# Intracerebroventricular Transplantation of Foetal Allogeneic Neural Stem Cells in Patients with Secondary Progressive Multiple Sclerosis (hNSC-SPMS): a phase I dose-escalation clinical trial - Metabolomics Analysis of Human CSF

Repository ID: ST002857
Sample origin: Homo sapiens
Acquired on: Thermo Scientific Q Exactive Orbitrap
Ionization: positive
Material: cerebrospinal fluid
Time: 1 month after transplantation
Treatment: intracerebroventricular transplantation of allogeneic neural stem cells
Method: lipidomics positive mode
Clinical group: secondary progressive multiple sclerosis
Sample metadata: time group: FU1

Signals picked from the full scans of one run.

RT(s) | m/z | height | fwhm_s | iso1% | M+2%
118 | 709.1473 | 2.0e5 | 5 | - | -
118 | 335.2935 | 1.1e5 | 9 | - | -
118 | 324.9859 | 1.0e5 | 12 | - | -
118 | 342.9986 | 7.7e4 | 5 | - | -
118 | 526.4317 | 7.0e4 | 6 | - | -
119 | 475.0939 | 3.0e5 | 5 | 33 | -
119 | 410.3743 | 2.9e5 | 7 | - | -
119 | 344.9766 | 2.7e5 | 6 | - | -
119 | 401.0756 | 2.2e5 | 6 | - | -
119 | 382.0436 | 2.0e5 | 7 | - | -
119 | 605.1780 | 2.0e5 | 4 | - | -
119 | 523.0689 | 1.6e5 | 5 | - | -
119 | 433.0470 | 1.4e5 | 5 | - | -
119 | 361.0071 | 1.2e5 | 10 | - | -
119 | 491.1253 | 1.1e5 | 6 | - | -
119 | 672.1999 | 9.7e4 | 7 | - | -
119 | 357.3000 | 9.5e4 | 10 | - | -
119 | 334.3103 | 9.3e4 | 5 | - | -
119 | 607.1768 | 7.7e4 | 6 | - | -
119 | 526.3168 | 7.0e4 | 10 | - | -
120 | 471.0598 | 1.3e5 | 6 | - | -
121 | 263.2366 | 1.5e5 | 9 | - | -
121 | 420.1529 | 1.3e5 | 10 | - | -
121 | 696.0963 | 9.2e4 | 6 | - | -
121 | 408.1166 | 6.7e4 | 16 | - | -
121 | 155.1541 | 5.1e4 | 74 | - | -
123 | 655.1326 | 2.0e5 | 5 | 48 | -
123 | 531.2736 | 1.4e5 | 6 | - | -
123 | 466.1048 | 8.0e4 | 7 | - | -
123 | 360.0643 | 7.5e4 | 9 | - | -
123 | 158.0123 | 5.5e4 | 10 | - | -
123 | 195.1224 | 5.3e4 | 9 | - | -
124 | 463.2865 | 2.6e5 | 5 | - | -
124 | 267.2677 | 1.9e5 | 5 | - | -
124 | 354.2840 | 9.5e4 | 21 | - | -
124 | 485.2738 | 5.3e4 | 10 | - | -
125 | 457.2827 | 2.5e5 | 6 | - | -
125 | 376.3421 | 2.3e5 | 6 | - | -
125 | 771.5808 | 1.5e5 | 6 | - | -
125 | 285.2783 | 8.3e4 | 6 | - | -
125 | 146.1538 | 4.4e4 | 9 | - | -
126 | 387.3098 | 2.5e5 | 6 | - | -
126 | 245.1412 | 4.5e4 | 9 | - | -
127 | 679.4183 | 1.2e5 | 7 | - | -
127 | 167.0482 | 5.6e4 | 5 | - | -
129 | 581.1140 | 2.1e5 | 12 | 50 | 54
130 | 449.3362 | 2.0e5 | 5 | - | -
130 | 612.2158 | 1.3e5 | 7 | - | -
130 | 619.1399 | 1.1e5 | 10 | - | -
130 | 319.2993 | 1.0e5 | 7 | - | -
130 | 185.0856 | 4.7e4 | 14 | - | -
131 | 418.1248 | 2.5e5 | 6 | - | -
131 | 371.3152 | 2.3e5 | 10 | - | -
131 | 553.8171 | 1.7e5 | 10 | - | -
131 | 437.1930 | 1.5e5 | 11 | - | -
131 | 370.3538 | 1.5e5 | 7 | - | -
131 | 563.1649 | 1.3e5 | 5 | - | -
131 | 147.0623 | 1.3e5 | 16 | - | -
131 | 221.0844 | 1.2e5 | 10 | - | -
131 | 610.2382 | 1.0e5 | 11 | - | -
131 | 284.0295 | 8.6e4 | 9 | - | -
132 | 584.1550 | 2.7e5 | 6 | - | -
132 | 580.1048 | 2.3e5 | 7 | - | -
132 | 381.1666 | 2.0e5 | 15 | - | -
132 | 507.0655 | 1.9e5 | 7 | - | -
132 | 265.2523 | 1.3e5 | 17 | - | -
132 | 299.2943 | 1.1e5 | 9 | - | -
132 | 372.3028 | 1.0e5 | 10 | - | -
132 | 511.2565 | 6.1e4 | 14 | - | -
134 | 304.2610 | 2.8e5 | 7 | - | -
134 | 239.2367 | 2.3e5 | 7 | - | -
134 | 348.3102 | 2.1e5 | 12 | - | -
134 | 399.1779 | 1.9e5 | 11 | - | -
134 | 655.1942 | 1.8e5 | 6 | - | -
134 | 257.2472 | 1.7e5 | 7 | - | -
134 | 471.2140 | 1.6e5 | 15 | - | -
134 | 473.3321 | 1.4e5 | 9 | - | -
134 | 489.2245 | 1.2e5 | 19 | - | -
134 | 746.5242 | 8.6e4 | 5 | - | -
135 | 686.1868 | 2.5e5 | 4 | - | -
135 | 572.1488 | 1.0e5 | 9 | - | -
135 | 711.0694 | 6.8e4 | 7 | - | -
135 | 375.2471 | 5.9e4 | 11 | - | -
136 | 435.2693 | 1.1e5 | 15 | - | -
137 | 238.0779 | 2.4e5 | 6 | - | -
137 | 239.0759 | 1.9e5 | 7 | - | -
137 | 181.0709 | 1.7e5 | 6 | - | -
137 | 545.0793 | 1.5e5 | 7 | - | -
137 | 535.1994 | 1.4e5 | 6 | - | -
137 | 408.3086 | 1.2e5 | 7 | - | -
137 | 321.3153 | 1.1e5 | 6 | - | -
139 | 894.2560 | 1.8e5 | 4 | - | -
139 | 379.2817 | 1.6e5 | 12 | - | -
139 | 374.0798 | 1.4e5 | 10 | - | -
139 | 163.0603 | 1.0e5 | 5 | - | -
139 | 546.0796 | 9.3e4 | 5 | - | -
139 | 489.0554 | 7.7e4 | 12 | - | -
139 | 710.1476 | 7.2e4 | 5 | - | -
139 | 253.1283 | 6.3e4 | 45 | - | -
141 | 605.1781 | 2.7e5 | 6 | 59 | 50
141 | 401.0754 | 2.7e5 | 7 | 36 | -
141 | 344.9763 | 2.7e5 | 6 | - | -
141 | 561.0981 | 2.3e5 | 6 | 38 | -
141 | 433.0470 | 2.0e5 | 5 | - | -
141 | 357.0497 | 1.8e5 | 16 | - | -
141 | 523.0681 | 1.7e5 | 5 | - | -
141 | 491.1252 | 1.5e5 | 10 | - | -
141 | 475.1849 | 1.5e5 | 6 | - | -
141 | 433.0837 | 1.3e5 | 16 | - | -
141 | 627.1614 | 1.3e5 | 6 | - | -
141 | 324.9861 | 9.5e4 | 17 | - | -
141 | 567.1171 | 8.2e4 | 10 | - | -
141 | 419.0849 | 7.5e4 | 7 | - | -
142 | 655.1024 | 1.2e5 | 10 | 41 | -
142 | 415.3410 | 1.2e5 | 5 | - | -
142 | 455.3343 | 9.4e4 | 12 | - | -
144 | 655.1318 | 2.2e5 | 7 | 54 | 44
144 | 627.7651 | 1.5e5 | 6 | 51 | -
144 | 392.1078 | 1.3e5 | 6 | - | -
144 | 610.1820 | 4.9e4 | 5 | - | -
144 | 139.1227 | 4.4e4 | 10 | - | -
147 | 501.3627 | 9.3e4 | 9 | - | -
147 | 787.1426 | 6.6e4 | 7 | - | -
147 | 466.2745 | 3.8e4 | 5 | - | -
148 | 463.2873 | 2.9e5 | 9 | 40 | -
148 | 423.2137 | 2.7e5 | 7 | 36 | -
148 | 376.3419 | 2.0e5 | 10 | - | -
148 | 463.3006 | 1.6e5 | 10 | - | -
148 | 471.2138 | 1.4e5 | 6 | - | -
148 | 267.2680 | 1.3e5 | 10 | - | -
148 | 775.5699 | 1.3e5 | 4 | - | -
148 | 403.2791 | 8.5e4 | 6 | - | -
148 | 531.2728 | 7.7e4 | 5 | - | -
148 | 327.3256 | 7.2e4 | 9 | - | -
148 | 345.3361 | 7.0e4 | 6 | - | -
148 | 479.2643 | 6.7e4 | 5 | - | -
148 | 285.2784 | 6.6e4 | 12 | - | -
148 | 539.2881 | 6.5e4 | 9 | - | -
148 | 442.2276 | 6.3e4 | 6 | - | -
150 | 597.1143 | 9.9e4 | 19 | - | -
150 | 582.2068 | 8.4e4 | 6 | - | -
150 | 767.1350 | 8.1e4 | 5 | 56 | -
150 | 501.3379 | 7.7e4 | 11 | - | -
150 | 597.2004 | 5.2e4 | 29 | - | -
151 | 336.3258 | 3.0e5 | 8 | - | -
151 | 505.1049 | 2.0e5 | 11 | 27 | -
151 | 596.2239 | 1.2e5 | 7 | 54 | -
151 | 507.1566 | 1.2e5 | 6 | 39 | -
151 | 447.3464 | 1.1e5 | 10 | 34 | -
151 | 411.0935 | 1.0e5 | 28 | - | -
151 | 840.1554 | 8.7e4 | 9 | - | -
152 | 651.1021 | 2.6e5 | 5 | 56 | 53
152 | 491.0343 | 2.2e5 | 5 | 36 | -
152 | 507.0661 | 1.8e5 | 6 | 49 | -
152 | 429.2397 | 1.4e5 | 10 | - | -
152 | 658.2038 | 1.3e5 | 8 | 50 | -
152 | 579.1961 | 1.1e5 | 6 | - | -
152 | 567.1238 | 8.8e4 | 5 | - | -
152 | 700.2519 | 8.7e4 | 6 | - | -
152 | 841.1567 | 7.6e4 | 9 | 71 | -
154 | 912.1957 | 2.2e5 | 9 | - | -
154 | 913.1965 | 2.2e5 | 8 | 73 | -
154 | 651.1443 | 1.9e5 | 8 | - | -
154 | 652.1450 | 1.5e5 | 5 | - | -
154 | 772.2903 | 1.3e5 | 5 | 63 | -
154 | 955.2209 | 9.0e4 | 8 | 50 | -
154 | 261.1483 | 7.3e4 | 8 | - | -
154 | 436.3419 | 5.0e4 | 11 | - | -
154 | 173.1285 | 4.7e4 | 63 | - | -
155 | 478.3888 | 2.3e5 | 11 | 44 | -
155 | 703.5743 | 9.5e4 | 5 | - | -
155 | 695.1374 | 8.7e4 | 9 | 50 | -
155 | 673.1134 | 6.5e4 | 5 | - | -
155 | 259.1902 | 6.2e4 | 6 | - | -
155 | 639.1617 | 4.9e4 | 9 | - | -
156 | 449.3371 | 2.6e5 | 24 | 31 | -
156 | 170.1175 | 5.0e4 | 89 | - | -
157 | 521.1174 | 7.9e4 | 15 | - | -
157 | 314.2770 | 3.1e4 | 49 | - | -
159 | 831.2737 | 1.5e5 | 5 | - | -
159 | 416.2151 | 2.6e4 | 128 | - | -
160 | 669.1530 | 1.6e5 | 6 | 63 | 41
160 | 632.1922 | 1.3e5 | 22 | - | -
160 | 929.2648 | 7.3e4 | 4 | - | -
160 | 312.3258 | 5.7e4 | 10 | - | -
161 | 360.3236 | 2.5e5 | 9 | 25 | -
161 | 595.1566 | 1.4e5 | 8 | - | -
161 | 321.3151 | 1.4e5 | 8 | - | -
161 | 647.1649 | 1.2e5 | 6 | 62 | 37
161 | 409.3286 | 1.2e5 | 5 | - | -
161 | 247.0039 | 8.6e4 | 53 | - | -
161 | 758.5692 | 7.9e4 | 5 | - | -
161 | 670.2423 | 5.5e4 | 10 | 53 | -
161 | 368.4249 | 4.5e4 | 12 | - | -
161 | 262.9816 | 4.0e4 | 43 | - | -
161 | 438.3790 | 3.0e4 | 133 | - | -
161 | 634.1495 | 2.7e4 | 10 | - | -
162 | 741.1945 | 3.0e5 | 5 | 58 | 51
162 | 797.1605 | 1.8e5 | 5 | 59 | 64
162 | 419.3153 | 1.1e5 | 12 | 29 | -
162 | 804.2640 | 7.0e4 | 6 | - | -
162 | 896.2541 | 6.2e4 | 9 | - | -
162 | 728.1415 | 4.6e4 | 13 | - | -
164 | 780.1896 | 1.3e5 | 9 | - | -
164 | 819.1918 | 5.5e4 | 8 | - | -
164 | 633.1925 | 3.2e4 | 34 | - | -
164 | 399.3466 | 1.9e4 | 10 | - | -
165 | 614.1638 | 6.5e4 | 13 | - | -
165 | 329.0069 | 3.4e4 | 30 | - | -
165 | 211.1441 | 1.9e4 | 13 | - | -
166 | 760.5846 | 2.5e5 | 7 | - | -
166 | 745.1529 | 1.4e5 | 12 | 64 | 61
166 | 366.3731 | 1.1e5 | 14 | 26 | -
166 | 767.1350 | 8.6e4 | 13 | 59 | 46
166 | 433.3312 | 4.0e4 | 9 | - | -
166 | 247.1665 | 2.3e4 | 50 | - | -
166 | 225.1597 | 2.2e4 | 7 | - | -
168 | 803.2062 | 6.4e4 | 9 | 75 | 62
168 | 582.2070 | 6.0e4 | 10 | - | -
168 | 389.0153 | 2.2e4 | 21 | - | -
169 | 711.4938 | 2.8e5 | 7 | 45 | -
169 | 855.2053 | 1.2e5 | 7 | 72 | 64
169 | 670.4671 | 8.8e4 | 7 | 57 | -
169 | 871.1795 | 6.0e4 | 5 | - | -
169 | 815.2131 | 5.4e4 | 5 | - | -
170 | 912.1965 | 2.3e5 | 9 | 89 | 72
170 | 953.2233 | 1.4e5 | 9 | 82 | 73
170 | 340.3574 | 4.9e4 | 7 | - | -
170 | 187.1442 | 2.7e4 | 25 | - | -
170 | 404.9928 | 1.9e4 | 8 | - | -
170 | 169.1336 | 1.6e4 | 9 | - | -
172 | 447.3468 | 1.4e5 | 9 | 30 | -
173 | 505.4000 | 2.6e4 | 7 | - | -
173 | 302.0581 | 1.9e4 | 38 | - | -
174 | 685.1862 | 1.9e5 | 8 | - | -
174 | 686.1846 | 1.8e5 | 8 | - | -
174 | 687.1837 | 1.3e5 | 8 | 57 | 19
175 | 831.2740 | 2.0e5 | 7 | 81 | 58
175 | 707.1686 | 1.6e5 | 8 | 57 | 47
175 | 703.5748 | 1.1e5 | 7 | 35 | -
175 | 655.1944 | 9.6e4 | 8 | - | -
175 | 563.0743 | 8.6e4 | 8 | 55 | 38
175 | 579.1053 | 7.2e4 | 9 | 47 | -
175 | 657.1930 | 4.2e4 | 7 | - | -
175 | 746.2348 | 3.0e4 | 8 | - | -
175 | 261.1307 | 2.1e4 | 47 | - | -
177 | 721.5066 | 1.7e5 | 8 | - | -
177 | 667.1761 | 1.6e5 | 7 | - | -
177 | 739.5253 | 1.3e5 | 5 | 42 | -
177 | 669.1783 | 6.9e4 | 7 | - | -
177 | 750.5582 | 6.9e4 | 7 | 66 | -
177 | 698.4989 | 5.5e4 | 5 | - | -
177 | 651.1451 | 5.0e4 | 7 | - | -
178 | 782.5680 | 7.4e4 | 10 | 48 | -
178 | 185.0858 | 5.0e4 | 47 | - | -
178 | 206.0275 | 2.6e4 | 22 | - | -
178 | 227.1060 | 2.4e4 | 31 | - | -
178 | 282.0136 | 2.3e4 | 29 | - | -
179 | 221.1235 | 2.8e5 | 65 | - | -
179 | 893.2561 | 2.4e5 | 7 | 88 | 72
179 | 817.1928 | 1.2e5 | 9 | 79 | 64
179 | 158.0126 | 1.0e5 | 50 | - | -
179 | 758.5691 | 9.6e4 | 7 | 46 | -
179 | 241.0858 | 9.3e4 | 76 | - | -
179 | 245.1409 | 8.4e4 | 47 | - | -
179 | 179.0765 | 8.3e4 | 50 | - | -
179 | 142.0350 | 8.0e4 | 56 | - | -
179 | 241.0360 | 5.0e4 | 42 | - | -
179 | 857.1850 | 4.2e4 | 7 | - | -
179 | 303.1139 | 4.2e4 | 27 | - | -
179 | 394.3462 | 4.0e4 | 8 | - | -
179 | 353.2664 | 3.8e4 | 66 | - | -
179 | 201.0973 | 3.8e4 | 50 | - | -
179 | 328.0908 | 2.9e4 | 35 | - | -
179 | 166.0515 | 2.2e4 | 30 | - | -
179 | 222.0050 | 2.1e4 | 26 | - | -
179 | 271.2268 | 1.8e4 | 25 | - | -
181 | 784.5840 | 3.2e4 | 5 | - | -
181 | 167.0485 | 3.2e4 | 47 | - | -
181 | 200.9967 | 2.7e4 | 52 | - | -
181 | 183.0117 | 2.5e4 | 31 | - | -
181 | 140.9858 | 2.3e4 | 47 | - | -
181 | 186.0858 | 2.2e4 | 27 | - | -
181 | 348.1236 | 1.8e4 | 10 | - | -
181 | 227.0562 | 1.7e4 | 14 | - | -
182 | 205.1105 | 1.9e5 | 46 | 11 | -
182 | 326.0936 | 9.7e4 | 35 | - | -
182 | 264.1721 | 9.0e4 | 46 | - | -
182 | 864.2664 | 7.6e4 | 7 | 72 | 65
182 | 199.0013 | 6.2e4 | 59 | - | -
182 | 905.2931 | 4.5e4 | 5 | - | -
182 | 284.0465 | 3.5e4 | 39 | - | -
182 | 261.1550 | 3.3e4 | 48 | - | -
182 | 586.5410 | 2.8e4 | 7 | - | -
182 | 158.9725 | 2.4e4 | 59 | - | -
182 | 260.0807 | 2.3e4 | 42 | - | -
182 | 219.0541 | 2.3e4 | 31 | - | -
182 | 202.1289 | 1.9e4 | 23 | - | -
183 | 204.1138 | 1.3e5 | 46 | 20 | 16
183 | 731.6059 | 1.0e5 | 5 | 39 | -
183 | 734.5694 | 9.4e4 | 7 | - | -
183 | 342.0713 | 7.2e4 | 35 | - | -
183 | 367.0702 | 6.5e4 | 38 | - | -
183 | 551.5035 | 5.1e4 | 7 | - | -
183 | 223.1211 | 4.4e4 | 52 | - | -
183 | 1335.3915 | 3.3e4 | 5 | - | -
183 | 198.9891 | 3.0e4 | 37 | - | -
183 | 162.0666 | 2.6e4 | 35 | - | -
183 | 305.1101 | 2.4e4 | 34 | - | -
183 | 199.0757 | 2.3e4 | 44 | - | -
183 | 261.0308 | 2.0e4 | 16 | - | -
183 | 363.0987 | 1.6e4 | 12 | - | -
185 | 1073.3084 | 2.1e5 | 5 | 93 | 60
185 | 1072.3075 | 1.9e5 | 7 | - | -
185 | 1113.3343 | 1.8e5 | 5 | 111 | 99
185 | 246.1370 | 9.2e4 | 69 | - | -
185 | 810.6004 | 4.6e4 | 7 | - | -
185 | 383.0474 | 3.6e4 | 45 | - | -
185 | 203.0768 | 2.5e4 | 38 | - | -
185 | 341.0014 | 2.3e4 | 30 | - | -
185 | 320.0572 | 2.0e4 | 18 | - | -
186 | 786.6006 | 5.2e4 | 7 | - | -
186 | 834.2196 | 4.1e4 | 7 | - | -
186 | 835.2195 | 3.7e4 | 8 | 75 | -
186 | 325.0232 | 3.7e4 | 43 | - | -
186 | 163.0635 | 3.1e4 | 51 | - | -
186 | 300.0243 | 2.9e4 | 34 | - | -
186 | 361.0775 | 1.7e4 | 20 | - | -
186 | 241.2163 | 1.7e4 | 31 | - | -
186 | 289.0592 | 1.4e4 | 18 | - | -
187 | 219.0302 | 9.2e4 | 53 | - | -
187 | 195.0541 | 4.2e4 | 50 | - | -
187 | 258.9977 | 3.3e4 | 38 | - | -
187 | 237.0647 | 1.8e4 | 30 | - | -
188 | 345.1246 | 2.7e5 | 37 | 32 | 27
188 | 260.1170 | 2.2e5 | 59 | 12 | -
188 | 1147.3276 | 1.2e5 | 5 | 94 | 62
188 | 1146.3268 | 9.2e4 | 5 | - | -
188 | 1187.3535 | 8.8e4 | 5 | 112 | -
188 | 220.0945 | 6.3e4 | 46 | - | -
188 | 301.0449 | 6.2e4 | 38 | - | -
188 | 158.0489 | 4.1e4 | 44 | - | -
188 | 247.1140 | 4.1e4 | 39 | - | -
188 | 322.9901 | 3.7e4 | 31 | - | -
188 | 222.1243 | 3.7e4 | 52 | - | -
188 | 327.0950 | 3.0e4 | 40 | - | -
188 | 285.0665 | 3.0e4 | 37 | - | -
188 | 180.9784 | 2.8e4 | 47 | - | -
188 | 522.5975 | 2.5e4 | 5 | - | -
188 | 615.5759 | 2.3e4 | 5 | - | -
188 | 610.1844 | 2.2e4 | 31 | - | -
188 | 242.1238 | 1.6e4 | 10 | - | -
190 | 177.0435 | 2.0e5 | 51 | - | -
190 | 361.1021 | 1.3e5 | 35 | 23 | -
190 | 303.0777 | 1.2e5 | 37 | 31 | -
190 | 265.1681 | 8.4e4 | 46 | - | -
190 | 175.0643 | 6.9e4 | 46 | - | -
190 | 204.0901 | 5.9e4 | 52 | - | -
190 | 788.6158 | 5.8e4 | 5 | - | -
190 | 221.0872 | 5.3e4 | 43 | - | -
190 | 201.0630 | 4.7e4 | 42 | - | -
190 | 176.9831 | 3.9e4 | 51 | - | -
190 | 218.0324 | 3.4e4 | 63 | - | -
190 | 303.0525 | 3.2e4 | 42 | - | -
190 | 160.0168 | 2.6e4 | 46 | - | -
190 | 984.2360 | 2.6e4 | 16 | 83 | 87
190 | 317.0223 | 2.4e4 | 25 | - | -
190 | 319.0917 | 2.4e4 | 29 | - | -
190 | 139.9880 | 2.3e4 | 61 | - | -
190 | 368.0712 | 2.1e4 | 29 | - | -
190 | 348.0988 | 2.1e4 | 31 | - | -
190 | 187.0564 | 2.0e4 | 27 | - | -
190 | 221.1599 | 2.0e4 | 30 | - | -
190 | 219.1442 | 1.9e4 | 26 | - | -
190 | 224.0979 | 1.7e4 | 34 | - | -
190 | 671.2461 | 1.5e4 | 13 | - | -
191 | 199.9992 | 1.0e5 | 56 | - | -
191 | 319.0553 | 9.9e4 | 38 | - | -
191 | 1221.3471 | 8.9e4 | 5 | 91 | -
191 | 1262.3742 | 6.3e4 | 5 | - | -
191 | 218.1065 | 6.1e4 | 48 | - | -
191 | 680.4807 | 6.0e4 | 7 | - | -
191 | 345.0996 | 6.0e4 | 40 | 35 | -
191 | 237.1375 | 4.3e4 | 47 | - | -
191 | 277.0082 | 3.2e4 | 39 | - | -
191 | 216.0909 | 3.1e4 | 44 | - | -
191 | 161.0408 | 3.0e4 | 44 | - | -
191 | 200.0959 | 2.4e4 | 39 | - | -
191 | 321.0533 | 1.7e4 | 18 | - | -
192 | 721.5069 | 2.3e5 | 8 | 49 | 14
192 | 279.1480 | 1.1e5 | 50 | 16 | -
192 | 750.5585 | 9.9e4 | 8 | 63 | -
192 | 177.0799 | 5.0e4 | 50 | - | -
192 | 764.5742 | 4.3e4 | 9 | - | -
192 | 475.1643 | 3.6e4 | 42 | - | -
192 | 201.1084 | 2.0e4 | 33 | - | -
194 | 1296.3642 | 6.1e4 | 8 | - | -
194 | 512.5041 | 5.7e4 | 8 | - | -
194 | 1337.3914 | 4.9e4 | 8 | - | -
194 | 305.0750 | 3.3e4 | 34 | - | -
